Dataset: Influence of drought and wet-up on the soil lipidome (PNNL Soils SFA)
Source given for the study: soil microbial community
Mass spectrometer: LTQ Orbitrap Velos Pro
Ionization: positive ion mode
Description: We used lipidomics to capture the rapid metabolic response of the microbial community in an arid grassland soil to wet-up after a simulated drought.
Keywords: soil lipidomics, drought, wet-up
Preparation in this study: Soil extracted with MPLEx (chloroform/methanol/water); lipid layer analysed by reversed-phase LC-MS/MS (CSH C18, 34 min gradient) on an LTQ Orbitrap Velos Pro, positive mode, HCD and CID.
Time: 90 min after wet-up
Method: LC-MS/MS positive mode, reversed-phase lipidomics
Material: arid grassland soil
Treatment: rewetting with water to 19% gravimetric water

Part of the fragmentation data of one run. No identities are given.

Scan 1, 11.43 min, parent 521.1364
strong (>30%): 263.1269 329.1739
medium (5-30%): 147.0651 149.0444 171.1370 227.2001 228.2045 281.0505 283.0471 328.9640 385.2334 397.2364 417.0333 453.3019

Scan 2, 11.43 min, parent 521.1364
strong (>30%): 453.2537 505.0691
medium (5-30%): 280.9418 281.9394 282.9751 329.2060 385.1235 503.4698
weak (<5%): 262.9877 299.0868 341.1905 397.1644 417.1761 502.5047

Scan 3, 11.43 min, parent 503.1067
strong (>30%): 147.0654 149.0446 281.0505 299.0612 326.9653 415.0360
medium (5-30%): 221.0841 341.0173 344.9758 359.0276
weak (<5%): 167.0552 239.0948 324.9863 399.0037

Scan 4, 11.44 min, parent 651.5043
strong (>30%): 538.4017 552.4244
medium (5-30%): 231.1031 344.2575 421.3308 520.4092 534.4158 583.3819 623.5320 633.4479
weak (<5%): 213.0939 439.3181 539.0837 615.5176

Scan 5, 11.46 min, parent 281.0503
strong (>30%): 263.1926 264.2810
medium (5-30%): 169.1293 182.1396 183.1345 196.1649 197.2098 225.0388 245.2385 246.2372 262.1877
weak (<5%): 203.1972 223.2149 253.1621

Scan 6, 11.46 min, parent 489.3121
strong (>30%): 433.2494 489.3122
medium (5-30%): 377.1870

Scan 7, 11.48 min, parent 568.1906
strong (>30%): 223.0630 237.0787 281.0505 299.0611 355.0692
medium (5-30%): 149.0449 207.0330 266.9987 285.0090 326.9675 341.0198 359.0289 392.3543 415.0338

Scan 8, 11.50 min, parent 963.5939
strong (>30%): 513.3175 761.5493 892.5922 935.6635 945.6645
medium (5-30%): 283.1575 311.1459 424.2964 451.4469 469.4324 614.4814 632.5235 779.5021 874.6799

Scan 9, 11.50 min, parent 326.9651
strong (>30%): 271.1386 309.2021
medium (5-30%): 109.1373 161.2034 203.1310 241.2492 243.1753 266.2795 284.2245 285.1635 291.2082 295.2741 299.1659 308.2409

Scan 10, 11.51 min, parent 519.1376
strong (>30%): 147.0654 149.0445 281.0502 299.0613
medium (5-30%): 221.0844 223.0642 326.9663 341.0169 344.9755 415.0367
weak (<5%): 145.9384 296.9078 359.0272 419.2312

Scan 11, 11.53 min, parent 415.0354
strong (>30%): 275.1273 326.9652 344.9759 415.0359
medium (5-30%): 216.0651 291.1588 355.2516 359.1858 396.3342 397.3450
weak (<5%): 219.1001 275.1628 290.1378 399.0049

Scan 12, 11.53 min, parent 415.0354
strong (>30%): 275.0910 291.0827 326.8922 347.1530 359.1639 396.3074 397.2809
medium (5-30%): 289.0893 290.1402 331.1466 345.0879 358.3495 379.2568
weak (<5%): 355.2899

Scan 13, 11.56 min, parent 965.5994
strong (>30%): 513.3478 514.3383 515.3434 893.8427 894.6612 937.7291 947.7117
medium (5-30%): 615.4875 616.4750 762.6086 763.5827 781.5747 876.6238 946.8114

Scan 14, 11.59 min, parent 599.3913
strong (>30%): 275.1065 315.1338 331.1267 371.1916 387.1985 391.1393 399.1845 455.2458 463.1839 531.2740 581.4442
medium (5-30%): 359.1722 475.2241 580.5583

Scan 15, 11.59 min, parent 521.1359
strong (>30%): 263.1272 329.1741
medium (5-30%): 135.1159 147.0652 149.0444 207.0650 281.0516 283.0482 301.0602 317.1732 385.2334 397.2372 417.0328 453.2986

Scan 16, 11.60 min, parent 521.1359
strong (>30%): 283.0423 453.3441 503.4660 505.0319
medium (5-30%): 281.0670 282.0748 385.3051 397.3042 465.3800 485.4346 502.4905
weak (<5%): 301.1459 329.2529 461.5479

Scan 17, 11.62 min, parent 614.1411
strong (>30%): 579.1321 595.5861 596.5082 597.1866
medium (5-30%): 505.2144
weak (<5%): 357.1050 405.3801 430.9743 433.4698 451.2762 545.5507 563.1923 577.7979 586.4789

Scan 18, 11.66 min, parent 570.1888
strong (>30%): 502.3022 521.1351 551.4384 552.4335
medium (5-30%): 285.2554 371.0581 373.1502 445.3448 446.3363 483.3670 484.3930 500.4573 501.3487 553.3972

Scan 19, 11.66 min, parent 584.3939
strong (>30%): 393.2070 411.2576 461.3019 479.3105 499.3119 565.4891 566.4956 567.3373
medium (5-30%): 435.3362 481.3354 498.5126 516.3254 548.5583 549.3794

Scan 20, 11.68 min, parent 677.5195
strong (>30%): 564.4207 578.4430
medium (5-30%): 231.1002 344.2621 447.3625 546.4382 560.4871 649.5350 659.5439
weak (<5%): 213.1176 227.1454 465.3026 536.4962 565.3339

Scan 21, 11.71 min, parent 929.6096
strong (>30%): 479.2928 858.6039 901.6709 911.6289
medium (5-30%): 277.1053 390.2060 451.3749 614.4297 632.5237 727.5218 745.4990 816.7243 840.6061
weak (<5%): 469.4011

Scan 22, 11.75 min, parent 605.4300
strong (>30%): 547.3591 587.5007
medium (5-30%): 537.3433 586.7195 588.4348
weak (<5%): 177.0002 401.2096 479.4312 533.3498 548.1520 549.3263 559.5195 569.4835 577.4678

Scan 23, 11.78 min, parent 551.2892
strong (>30%): 533.2786 551.2903
weak (<5%): 277.1433 293.1381 347.1847 357.2053 358.2083 359.1846 359.2093 409.2355 427.2461 439.2024 483.3097 522.2951

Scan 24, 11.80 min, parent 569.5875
strong (>30%): 285.2975 431.2184 432.2256
medium (5-30%): 277.1422 284.2938 286.3005 293.1368 357.2072 359.1850 363.1927 389.1717 500.2934 501.2940 551.3489

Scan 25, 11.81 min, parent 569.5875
strong (>30%): 284.2720 285.2540 286.2557 501.3318 551.4174
medium (5-30%): 365.2936 483.3759 513.2990 533.4576 550.8093 552.5441
weak (<5%): 445.1988 500.4652 537.4070

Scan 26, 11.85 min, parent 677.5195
strong (>30%): 564.3968
medium (5-30%): 231.0816 344.2051 447.3597 546.4373 578.4392 659.5306
weak (<5%): 213.0871 465.2540 536.4594 560.4954 565.0397 649.4893 658.7305

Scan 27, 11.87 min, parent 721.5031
strong (>30%): 653.2510 703.5588
medium (5-30%): 581.3212 585.3592 619.3337 637.5164 663.5203 665.3303 685.5613 702.6907
weak (<5%): 597.2257 635.4637 661.4942 704.5878

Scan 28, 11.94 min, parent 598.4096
strong (>30%): 513.2294 580.5041 581.4097
medium (5-30%): 393.2043 411.1933 435.2419 443.3214 461.2959 479.2728 563.3865 579.5590
weak (<5%): 417.3055 447.3607 530.4059

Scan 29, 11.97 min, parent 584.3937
strong (>30%): 393.1832 411.2174 461.3301 499.2180 566.4970 567.3812
medium (5-30%): 379.2395 435.3833 443.3619 479.2300 516.3185 523.3633 549.4198 565.4841

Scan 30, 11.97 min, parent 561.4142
strong (>30%): 177.0162
medium (5-30%): 145.0021 493.3697 542.6354 543.4526
weak (<5%): 117.0875 194.9890 367.3847 411.4487 425.2257 437.3391 515.4576 517.5086 525.4951

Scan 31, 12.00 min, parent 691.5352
strong (>30%): 578.4612
medium (5-30%): 245.1269 358.2430 447.3854 560.4368 673.5836
weak (<5%): 199.1391 227.1208 465.3622 550.5169 577.0859 663.5031 672.7636 674.5948

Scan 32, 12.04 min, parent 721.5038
strong (>30%): 703.5521
medium (5-30%): 581.2274 619.4123 637.4525 653.3578 665.5322 675.6770 685.5629 702.7432 704.5013
weak (<5%): 569.3613 597.3541 635.5829 663.4902

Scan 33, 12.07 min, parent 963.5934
strong (>30%): 513.3214 761.4997 892.6070 935.6880
medium (5-30%): 283.1355 311.1202 424.2766 451.4000 495.3057 614.4552 632.4250 779.5775 874.6115 945.7115

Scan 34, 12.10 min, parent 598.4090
strong (>30%): 513.3005 580.5627 581.4119
medium (5-30%): 393.2468 411.2690 461.3150 479.3258 579.6616
weak (<5%): 447.3284 495.3884 514.1431 537.4492 562.5113 563.5163

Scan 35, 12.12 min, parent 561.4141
strong (>30%): 176.9972
medium (5-30%): 144.9487 543.3385
weak (<5%): 194.9633 367.3889 493.2622 499.4453 517.5146

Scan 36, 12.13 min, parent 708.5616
strong (>30%): 663.4886 690.5960
medium (5-30%): 346.1712 607.4221 640.3726 650.5570 652.2748 662.8387 672.5854 673.5948 689.7450 691.5605
weak (<5%): 639.4427 680.4832

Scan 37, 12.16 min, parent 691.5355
strong (>30%): 578.4968
medium (5-30%): 245.1496 358.2791 447.3993 560.4719
weak (<5%): 199.1478 227.1309 465.4262 550.5566 576.9644 663.6143 673.6336

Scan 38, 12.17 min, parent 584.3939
strong (>30%): 393.2817 411.2651 461.3624 499.2648 566.6431 567.4324
medium (5-30%): 343.2215 417.3794 443.2458 479.3613 516.3784 523.3353 549.4119 565.5229

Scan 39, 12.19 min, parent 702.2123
strong (>30%): 164.0927 384.3256 401.3520
medium (5-30%): 166.0718 355.0690 355.2964 385.3285 402.3562
weak (<5%): 95.0847 150.0759 411.8065 467.3029 683.4929 684.4924

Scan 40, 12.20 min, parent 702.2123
strong (>30%): 371.0607 429.0748 445.0822 665.6309 666.8874 683.6165 684.5786
medium (5-30%): 222.9846 297.0244 355.0557 650.8942
weak (<5%): 280.9657 314.9448 685.3987

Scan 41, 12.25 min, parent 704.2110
strong (>30%): 431.1286 447.0822 668.9791 685.5336 686.5551
medium (5-30%): 373.0682 425.4327 429.1480 445.2502 446.3433 563.5188 590.4213 635.4826 667.5900

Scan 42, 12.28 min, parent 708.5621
strong (>30%): 690.5800 708.5695
medium (5-30%): 640.3728 650.4504 652.3548 663.4703 672.5727 689.7667 691.5211
weak (<5%): 322.2014 606.4390 639.5001 673.5863 680.4854

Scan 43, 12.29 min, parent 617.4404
strong (>30%): 176.9839
medium (5-30%): 144.9566 599.4781 617.4452
weak (<5%): 251.0154 423.3355 441.4821 493.3273 543.4363 549.4664 561.4828 581.5276 598.6102

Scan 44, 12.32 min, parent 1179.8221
strong (>30%): 1161.8848
medium (5-30%): 581.5704 598.3496 757.5605 867.5845 984.7208 1042.2166 1103.8835 1111.9064 1115.8066 1121.8530 1135.8926 1136.5677 1162.8956

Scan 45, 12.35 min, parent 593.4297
strong (>30%): 535.4476 575.5219
medium (5-30%): 525.4188 534.8207 574.7151
weak (<5%): 414.4499 467.3474 533.6268 537.2985 547.5259 551.5027 557.4448 565.5645 576.4592

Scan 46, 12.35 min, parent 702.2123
strong (>30%): 665.7233 683.6691 684.6277
medium (5-30%): 371.1278 429.1205 445.0963 666.7101 667.4402
weak (<5%): 355.1055 633.5093 634.5118 665.0804 673.5779 685.4614

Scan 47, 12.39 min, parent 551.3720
strong (>30%): 358.2083 359.2120 533.2783
medium (5-30%): 277.1428 292.1617 293.1399 342.2138 343.2169 357.2052 426.2732 427.2358 427.2851 483.2967 483.3531

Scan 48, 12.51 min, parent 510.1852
strong (>30%): 237.0787 238.0794 239.0755
weak (<5%): 163.0600 311.0965 313.0942 357.0680 426.2717 461.1310

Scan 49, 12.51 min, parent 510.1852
strong (>30%): 461.1239
medium (5-30%): 237.0286 239.0454
weak (<5%): 238.0183 313.0715 459.4278 491.4731 492.3758

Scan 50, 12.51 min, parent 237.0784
strong (>30%): 219.2214
medium (5-30%): 123.0156 137.0244 149.1526 153.1161 155.0268 159.0706 181.1196 194.9818 201.1353 218.1207
weak (<5%): 110.9974 179.0435 207.1493

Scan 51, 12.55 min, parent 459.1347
strong (>30%): 237.0789
medium (5-30%): 163.0604 221.0842 281.0507 355.0696
weak (<5%): 147.0655 149.0447 181.0709 239.0943 266.9989 285.0091 297.0457 299.0614 371.0645

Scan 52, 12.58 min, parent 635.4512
strong (>30%): 567.4299 617.4670
medium (5-30%): 499.5161 511.4295 533.3145 549.4685 566.5259 579.2798 599.5430 618.4521
weak (<5%): 443.3940 495.4763 565.4544 577.4501

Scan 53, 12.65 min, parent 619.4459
strong (>30%): 177.0542 178.0576 619.4460
medium (5-30%): 145.0281 179.0596
weak (<5%): 146.0314 195.0650 196.0680 343.1898

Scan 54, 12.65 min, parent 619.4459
strong (>30%): 177.0086 177.9876 601.5070
medium (5-30%): 144.9659 146.0410 178.9929 251.0239 252.0543 253.0867 545.5093
weak (<5%): 424.4623 495.3591 551.5333 563.3755

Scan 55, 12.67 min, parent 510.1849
strong (>30%): 461.0725
medium (5-30%): 237.0012 238.0107 238.9867
weak (<5%): 313.0112 459.4050 492.3665

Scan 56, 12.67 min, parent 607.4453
strong (>30%): 549.3979 589.5012
medium (5-30%): 352.1844 353.2306 551.2562 588.5176
weak (<5%): 334.3319 335.2887 481.3018 548.0849 570.5136 571.5823 590.4454

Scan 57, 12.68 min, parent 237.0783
strong (>30%): 219.1154
medium (5-30%): 181.0885 191.1718 195.0392 201.1631 209.1255
weak (<5%): 131.0783 135.0099 143.0820 173.0645 193.0705 207.0032 210.1191 218.1442

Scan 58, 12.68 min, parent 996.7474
strong (>30%): 977.9738 978.7723
medium (5-30%): 278.0995 718.0742 858.6115 928.5557 938.8174 943.7051 952.7067 960.8218 961.7444 964.7417 979.7685
weak (<5%): 968.6087

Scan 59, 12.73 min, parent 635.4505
strong (>30%): 617.4672
medium (5-30%): 567.4026 589.6135 599.7130 618.5737
weak (<5%): 431.2804 495.1189 499.4735 511.3981 549.4951 551.4606 575.5187 577.4933 579.5967

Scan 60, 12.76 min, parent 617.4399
strong (>30%): 176.9722
medium (5-30%): 144.9424 251.0316 599.4576
weak (<5%): 423.4364 543.4285 549.3614
